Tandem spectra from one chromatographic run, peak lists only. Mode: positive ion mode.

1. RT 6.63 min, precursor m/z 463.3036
121.0896 10
158.9644 19
189.0499 10
193.0848 11
199.1156 11
337.1649 12
341.0169 17
448.1927 11
460.3297 12
463.3012 100

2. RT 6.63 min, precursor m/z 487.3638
88.0761 14
146.1059 12
228.2336 36
229.2337 14
255.2460 25
283.2596 31
284.2679 15
484.4753 39
485.4729 16
487.3621 100

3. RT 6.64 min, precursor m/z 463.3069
90.9772 11
127.0366 10
139.1477 9
164.1115 8
184.8895 9
229.1678 11
262.8490 12
306.1800 11
329.8280 9
463.3047 100

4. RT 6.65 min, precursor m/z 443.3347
128.9585 8
163.1113 8
165.0560 10
177.1624 6
252.8762 8
377.2596 9
403.1071 8
425.2333 7
441.3226 8
443.3354 100

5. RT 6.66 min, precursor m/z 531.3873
90.9737 11
158.9567 5
175.0066 8
197.0604 5
200.9578 8
352.8477 5
386.2493 5
474.3348 6
529.5155 6
531.3891 100

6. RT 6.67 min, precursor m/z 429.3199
90.9763 65
107.9647 6
158.9627 32
207.0662 8
207.9843 9
262.1357 8
329.3375 7
343.1837 6
384.0915 6
429.3174 100

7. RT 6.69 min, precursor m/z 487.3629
115.0725 3
179.1062 5
228.2299 13
246.2406 3
253.0117 3
283.2580 3
329.1458 3
484.4633 4
485.3407 4
487.3622 100

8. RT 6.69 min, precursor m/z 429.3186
90.9759 61
91.9795 6
93.0711 5
158.9632 33
226.9490 16
261.1317 6
311.3007 7
338.8701 5
427.2736 6
429.3163 100

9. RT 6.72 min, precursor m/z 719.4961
200.9532 12
226.9516 12
242.9444 7
310.9291 9
373.2036 6
378.9124 12
391.2833 6
404.8395 6
470.8335 6
719.4933 100

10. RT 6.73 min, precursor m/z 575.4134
184.8859 4
200.9639 4
279.1539 3
322.1057 4
437.2621 12
439.2837 3
520.2609 3
521.2838 3
573.3422 3
575.4162 100

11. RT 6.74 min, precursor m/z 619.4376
331.9584 22
393.9710 24
413.9781 22
415.9698 18
455.9886 26
475.9943 18
477.9894 46
540.0067 100
558.0176 29
619.4371 56

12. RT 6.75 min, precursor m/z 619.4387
331.9526 14
393.9724 17
413.9746 24
455.9904 28
457.9816 13
475.9874 19
477.9893 31
540.0088 100
558.0154 33
619.4398 40

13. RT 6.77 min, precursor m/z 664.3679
158.9632 12
184.8879 9
252.8781 5
320.8645 10
460.8296 7
534.2492 7
546.2853 6
546.3193 7
608.3085 9
664.3683 100

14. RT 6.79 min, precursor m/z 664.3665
158.9640 5
226.9523 5
279.1635 4
311.2962 4
320.8628 5
351.2597 4
479.1971 4
546.2952 13
622.3679 4
664.3651 100

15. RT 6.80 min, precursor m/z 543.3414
184.8878 7
200.9526 27
256.2621 9
311.2905 5
407.2400 100
408.2438 27
476.2974 14
487.2743 7
540.5448 6
543.3379 42

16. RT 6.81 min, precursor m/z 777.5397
200.9524 10
226.9527 8
237.1054 3
336.9267 10
339.2527 4
476.2932 3
505.2016 4
714.9591 4
769.2720 4
777.5362 100

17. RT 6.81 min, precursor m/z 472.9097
136.1184 14
176.1052 29
200.9497 60
215.0441 13
250.1080 19
291.1498 12
292.8736 12
418.2171 20
420.2342 100
421.2258 16

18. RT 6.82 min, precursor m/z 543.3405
200.9529 28
256.2610 5
311.2886 7
407.2406 100
408.2443 20
474.2765 7
476.3008 25
478.3133 5
487.2747 8
543.3403 46

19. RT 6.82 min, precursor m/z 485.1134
140.0677 10
228.2355 9
283.2560 18
284.8179 8
301.0601 10
305.1597 8
419.2642 12
437.2694 17
438.2719 14
485.1075 100

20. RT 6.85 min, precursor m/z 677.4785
90.9766 18
184.8908 14
200.9519 87
226.9545 12
336.9260 15
503.2221 8
578.3203 8
604.9033 8
674.4220 12
677.4789 100

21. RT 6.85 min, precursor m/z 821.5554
146.9878 13
310.9279 13
371.1458 10
378.9263 10
411.2039 11
431.2779 12
479.7866 10
519.1657 10
819.4540 11
821.5599 100

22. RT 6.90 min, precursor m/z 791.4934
132.9838 8
177.0931 10
200.9511 11
207.0817 7
226.9496 11
354.2745 8
730.2322 9
735.4405 13
773.3967 7
791.4885 100

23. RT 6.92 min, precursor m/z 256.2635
88.0726 7
102.0904 7
125.0980 7
172.1770 10
185.0915 7
197.0842 12
200.2070 7
212.2335 8
213.1070 7
256.2667 100

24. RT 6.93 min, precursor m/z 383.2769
80.9460 13
128.9503 7
184.8896 6
185.8940 6
242.8915 9
245.1054 7
318.2034 7
343.1351 7
354.1389 9
383.2750 100

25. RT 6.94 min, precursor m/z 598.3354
90.9769 13
158.9662 12
200.9508 51
226.9515 8
312.3349 8
407.2408 100
408.2486 16
538.4094 10
596.5992 20
596.8208 8

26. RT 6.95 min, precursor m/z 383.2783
90.9778 5
140.0685 6
190.1615 5
195.0920 5
209.0842 8
256.2211 9
256.2634 5
317.2027 6
319.1118 6
383.2754 100

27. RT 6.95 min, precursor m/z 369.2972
90.9776 6
124.0467 9
135.1128 9
162.9980 6
184.8879 12
186.8908 6
187.1550 8
283.2765 12
367.2481 6
369.2985 100

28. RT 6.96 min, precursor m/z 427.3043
90.9763 78
158.9646 99
226.9521 16
270.1189 9
310.1375 10
315.1236 14
316.1228 9
359.1518 10
425.2918 51
427.3011 100

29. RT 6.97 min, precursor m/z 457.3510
106.0486 2
184.8897 16
193.1237 3
198.9500 2
227.2019 2
256.2645 2
267.1252 2
293.0980 2
455.3095 2
457.3507 100

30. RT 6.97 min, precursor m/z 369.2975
107.9698 5
111.0080 4
184.8913 17
202.8870 4
223.0896 4
259.0542 4
284.2585 5
300.1174 5
327.0383 7
369.2963 100

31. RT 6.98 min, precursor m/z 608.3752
184.8864 5
200.9527 100
201.9527 4
202.9573 4
226.9507 4
336.9296 18
552.3456 3
605.3318 4
605.4480 6
608.3783 54

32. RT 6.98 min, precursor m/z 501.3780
90.9768 57
158.9636 31
159.9681 6
165.0530 7
184.8891 28
226.9519 11
242.2595 4
252.8749 11
499.3427 5
501.3767 100

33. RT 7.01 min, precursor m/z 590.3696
90.9761 38
123.0424 27
250.8811 27
252.8772 64
279.1571 97
280.1609 32
320.8651 38
407.2385 43
588.5499 35
590.3677 100

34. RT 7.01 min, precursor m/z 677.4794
84.0881 5
200.9522 100
226.9492 9
266.9699 8
268.9397 6
336.9284 21
674.4315 8
675.4136 6
675.4644 6
677.4719 40

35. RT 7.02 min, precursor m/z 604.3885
90.9780 4
158.9670 4
200.9563 18
226.9564 2
371.1615 2
474.2636 2
548.3232 11
549.3361 3
602.3723 9
604.3899 100

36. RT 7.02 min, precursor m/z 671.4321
128.9562 7
200.9563 18
226.9531 9
360.2180 51
361.2181 10
407.2422 50
408.2505 18
604.3912 19
669.4050 7
671.4313 100

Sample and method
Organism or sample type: Cutibacterium acnes
Acquired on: maXis
Study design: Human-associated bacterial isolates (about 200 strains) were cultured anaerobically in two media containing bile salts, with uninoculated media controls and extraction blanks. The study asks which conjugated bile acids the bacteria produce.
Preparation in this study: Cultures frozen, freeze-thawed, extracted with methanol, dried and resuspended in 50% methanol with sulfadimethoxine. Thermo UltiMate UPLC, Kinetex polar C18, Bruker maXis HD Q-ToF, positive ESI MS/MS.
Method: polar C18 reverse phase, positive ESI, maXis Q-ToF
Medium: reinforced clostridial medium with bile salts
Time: 72 h anaerobic incubation
Extract: methanol
Material: bacterial culture
Strain: Propionibacterium acnes HL027PA1
Project: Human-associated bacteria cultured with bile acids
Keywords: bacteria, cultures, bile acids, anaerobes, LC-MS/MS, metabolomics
